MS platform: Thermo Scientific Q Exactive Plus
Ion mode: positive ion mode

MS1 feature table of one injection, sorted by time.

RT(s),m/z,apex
489,412.746,5.1e5
490,475.298,7.7e5
494,421.751,3.1e6
494,636.380,1.8e6
494,413.238,1.5e6
494,386.256,7.8e5
494,431.267,8.6e5
494,444.280,7.9e5
494,305.149,6.4e5
495,900.572,4.6e5
496,872.541,3.5e6
496,459.303,3.0e6
496,337.175,2.7e6
496,607.312,1.1e6
496,447.765,6.4e5
497,497.311,8.8e5
497,437.254,9.6e5
498,426.246,9.5e5
498,434.759,5.0e5
499,602.832,6.2e5
500,271.060,2.0e6
501,435.251,1.7e6
501,595.144,4.8e5
502,443.764,3.1e6
503,432.222,3.5e6
503,387.165,2.5e6
503,409.146,1.7e6
503,408.269,8.9e5
503,466.293,7.6e5
503,237.075,5.9e5
504,916.567,3.0e6
504,481.316,2.8e6
504,519.324,7.5e5
504,469.778,5.9e5
504,944.598,4.7e5
505,349.220,1.6e6
505,680.405,1.2e6
505,340.707,9.7e5
505,227.128,1.3e6
506,118.086,1.7e6
506,459.267,9.2e5
506,448.259,8.4e5
507,176.071,1.4e6
507,252.143,6.1e5
507,130.065,4.8e5
510,296.070,2.8e6
510,457.264,1.8e6
511,465.777,3.2e6
511,155.047,2.8e6
511,88.076,2.4e6
511,488.306,5.2e5
512,218.211,3.5e6
512,503.329,2.5e6
512,960.593,2.1e6
512,430.282,8.2e5
512,491.791,6.8e5
512,421.769,5.2e5
514,541.337,9.1e5
514,174.185,5.1e5
514,228.136,2.9e6
514,481.280,1.2e6
514,470.272,9.2e5
514,365.149,6.4e5
514,974.573,4.9e5
514,478.785,4.6e5
515,371.233,2.0e6
515,362.720,1.3e6
515,205.060,8.8e5
515,724.432,8.2e5
515,354.206,5.2e5
518,487.790,3.3e6
518,479.277,1.6e6
519,525.343,2.0e6
519,431.191,1.8e6
519,476.249,1.7e6
519,453.173,6.9e5
519,563.350,6.7e5
519,513.804,6.3e5
519,510.320,4.4e5
520,1004.620,1.5e6
520,333.144,1.2e6
520,452.296,7.7e5
520,301.118,7.1e5
520,251.164,5.2e5
520,443.782,4.8e5
521,492.285,7.5e5
522,503.293,1.0e6
522,290.142,5.5e5
525,393.246,2.4e6
525,384.733,1.3e6
525,468.249,1.1e6
525,376.220,5.3e5
525,768.458,4.8e5
525,346.150,4.4e5
525,509.803,2.8e6
525,501.290,1.4e6
526,547.356,1.3e6
526,1048.646,9.8e5
526,585.363,6.5e5
526,535.817,5.6e5
526,607.312,4.7e5
527,474.308,6.9e5
528,309.227,3.2e6
528,326.253,9.2e5
529,514.298,6.8e5
530,333.144,2.0e6
530,525.306,1.0e6
530,262.238,5.8e5
530,171.149,1.8e6
530,301.118,1.4e6
530,335.160,1.0e6
530,255.065,4.6e5
532,475.217,1.4e6
532,520.275,1.2e6
533,531.816,2.6e6
533,523.303,1.7e6
533,569.370,1.3e6
533,1092.673,6.7e5
533,557.831,4.7e5
533,607.376,4.4e5
534,415.259,2.4e6
534,406.746,1.6e6
534,398.233,6.0e5
535,496.322,7.4e5
535,227.128,5.8e5
535,262.165,5.5e5
535,536.311,5.3e5
536,547.319,9.5e5
536,303.170,8.3e5
536,506.223,5.2e5
537,267.122,1.3e6
537,324.238,5.5e5
539,553.830,2.3e6
539,545.316,1.5e6
539,379.571,1.3e6
539,373.896,9.5e5
539,390.922,8.8e5
539,591.384,7.9e5
539,1136.699,5.0e5
539,385.247,4.7e5
542,518.335,6.1e5
542,558.324,5.6e5
542,437.272,2.4e6
542,428.759,1.4e6
542,569.333,8.2e5
542,420.246,5.7e5
543,564.301,6.0e5
544,519.243,1.2e6
545,575.843,1.9e6
545,613.397,6.4e5
545,376.142,4.8e5
545,459.303,4.6e5
546,394.247,3.0e6
546,399.922,2.5e6
546,388.571,2.0e6
546,567.329,1.1e6
546,333.144,6.4e5
546,301.118,5.7e5
547,550.249,5.6e5
548,540.347,5.3e5
549,591.345,8.1e5
550,459.285,2.2e6
550,450.772,1.5e6
550,442.259,5.9e5
550,635.409,5.1e5
551,403.247,3.3e6
551,597.856,1.8e6
551,589.342,1.0e6
551,410.258,7.0e5
551,481.316,4.4e5
554,253.151,1.5e6
554,163.039,5.2e5
554,257.081,1.3e6
554,563.269,1.1e6
555,184.115,1.8e6
556,118.086,1.5e6
556,613.358,6.4e5
557,628.382,3.7e6
557,626.379,3.2e6
557,472.785,1.4e6
557,619.869,1.2e6
557,107.049,9.8e5
557,611.355,7.3e5
557,413.582,6.9e5
557,419.257,6.6e5
557,605.311,6.0e5
557,407.906,4.4e5
558,481.298,2.5e6
558,424.933,2.0e6
558,621.328,1.6e6
558,464.272,5.1e5
558,466.275,4.8e5
561,635.371,5.8e5
562,648.392,2.7e6
562,458.969,6.8e5
562,594.275,5.2e5
563,650.395,3.0e6
563,641.882,1.1e6
563,428.257,1.0e6
563,433.933,9.4e5
563,422.581,7.0e5
563,633.368,6.2e5
563,279.180,6.1e5
563,439.608,2.7e6
564,503.311,2.4e6
564,621.328,2.0e6
564,494.798,1.3e6
564,607.295,9.1e5
564,486.285,5.5e5
565,436.929,6.5e5
567,187.126,9.2e5
567,473.644,7.8e5
567,498.981,4.7e5
567,678.918,3.2e6
567,285.075,3.0e6
567,670.404,1.9e6
567,136.021,7.9e5
568,672.408,2.6e6
568,442.932,1.7e6
568,448.608,1.5e6
568,663.894,1.1e6
568,437.257,1.1e6
568,657.384,7.1e5
568,655.381,5.6e5
569,613.299,1.1e6
569,343.165,6.7e5
569,638.301,5.6e5
569,444.268,4.8e5
570,451.604,8.3e5
570,445.929,6.9e5
570,513.657,5.6e5
570,525.324,2.4e6
570,516.811,1.3e6
570,508.298,5.7e5
570,679.397,4.9e5
571,88.076,2.2e6
571,692.418,1.1e6
571,458.943,5.7e5
571,510.301,4.4e5
572,700.931,2.0e6
572,694.421,1.5e6
572,589.301,7.4e5
572,488.318,6.0e5
572,685.908,5.4e5
572,480.626,4.9e5
573,463.283,1.5e6
573,457.608,1.4e6
573,451.932,9.9e5
573,651.321,7.7e5
574,222.185,7.3e5
574,466.279,6.3e5
574,460.604,4.8e5
575,205.086,1.4e6
575,240.159,5.2e5
576,722.944,9.9e5
576,303.050,6.2e5
576,714.430,5.9e5
576,503.329,4.4e5
577,731.457,2.8e6
577,547.337,1.7e6
577,291.170,1.1e6
577,538.824,9.6e5
578,483.634,3.7e6
578,477.959,1.6e6
578,472.283,1.5e6
578,466.608,1.1e6
578,716.434,8.0e5
578,473.618,5.1e5
579,480.955,6.0e5
579,475.280,5.7e5
580,207.065,4.4e5
581,753.471,2.3e6
581,285.076,1.2e6
581,744.957,7.7e5
581,695.348,7.2e5
581,538.337,6.0e5
581,518.005,5.2e5
581,129.091,4.5e5
582,492.634,1.7e6
582,682.327,4.9e5
583,486.958,1.6e6
583,481.284,1.2e6
583,560.837,8.2e5
583,738.447,6.7e5
583,488.294,6.7e5
583,569.350,1.6e6
583,489.955,4.7e5
584,495.630,4.9e5
584,343.191,4.9e5
585,291.170,1.4e6
586,775.483,1.8e6
586,190.086,1.5e6
586,309.087,7.0e5
586,130.065,6.2e5
586,766.970,4.7e5
587,507.309,1.6e6
587,501.634,1.6e6
587,495.959,1.3e6
587,760.460,5.1e5
587,502.969,6.8e5
588,510.306,6.1e5
588,739.373,5.2e5
589,591.363,1.4e6
589,582.850,7.5e5
590,797.496,1.6e6
590,219.101,1.2e6
590,191.106,1.1e6
590,259.094,5.4e5
590,726.353,4.5e5
591,521.985,1.6e6
591,782.473,4.5e5
591,516.309,1.7e6
591,510.634,1.2e6
592,517.644,7.1e5
592,524.981,5.2e5
592,519.306,4.4e5
593,365.204,9.5e5
593,409.230,6.1e5
594,442.316,1.8e6
594,819.509,1.3e6
594,613.376,1.1e6
594,371.258,9.0e5
594,389.268,8.0e5
594,604.863,5.3e5
594,414.929,4.9e5
595,542.335,3.8e6
595,304.157,1.8e6
595,470.228,5.0e5
595,536.660,1.7e6
595,530.984,1.6e6
595,525.309,1.1e6
595,783.399,5.2e5
596,621.327,1.0e6
596,532.319,7.4e5
596,293.196,6.7e5
596,539.656,5.9e5
597,841.522,7.1e5
598,546.353,5.2e5
599,557.011,3.6e6
599,545.660,1.5e6
599,539.985,1.1e6
599,626.875,5.5e5
599,551.335,1.6e6
599,635.389,9.0e5
599,429.604,6.6e5
600,387.217,1.4e6
600,546.995,6.8e5
600,554.332,5.6e5
600,378.704,5.1e5
601,330.154,9.0e5
601,423.758,8.4e5
601,863.535,7.3e5
601,428.015,6.8e5
601,424.009,6.3e5
601,428.266,6.2e5
601,207.065,6.1e5
601,313.128,5.7e5
602,431.243,3.7e6
602,844.452,2.9e6
602,422.730,1.8e6
602,414.217,1.1e6
603,571.686,3.5e6
603,566.011,1.5e6
603,560.335,1.4e6
603,554.660,1.1e6
603,537.389,8.8e5
603,561.670,6.5e5
603,289.191,4.8e5
603,569.007,4.5e5
604,451.791,1.4e6
604,452.042,1.3e6
604,439.272,1.2e6
604,444.280,1.1e6
604,447.535,7.6e5
604,885.548,7.0e5
604,657.402,5.7e5
605,442.316,1.2e6
605,439.022,1.2e6
605,434.765,1.1e6
605,443.529,1.1e6
605,435.016,1.0e6
605,443.278,1.0e6
605,447.786,7.4e5
605,353.247,7.2e5
605,371.258,4.6e5
606,384.295,2.4e6
606,367.269,1.5e6
607,580.686,1.6e6
607,575.011,1.6e6
607,569.335,1.0e6
607,494.347,4.9e5
607,817.581,2.5e6
607,409.230,1.7e6
607,431.276,1.7e6
607,839.563,8.5e5
607,400.717,7.6e5
607,337.252,7.0e5
607,583.683,4.9e5
607,392.204,4.5e5
608,594.026,3.0e6
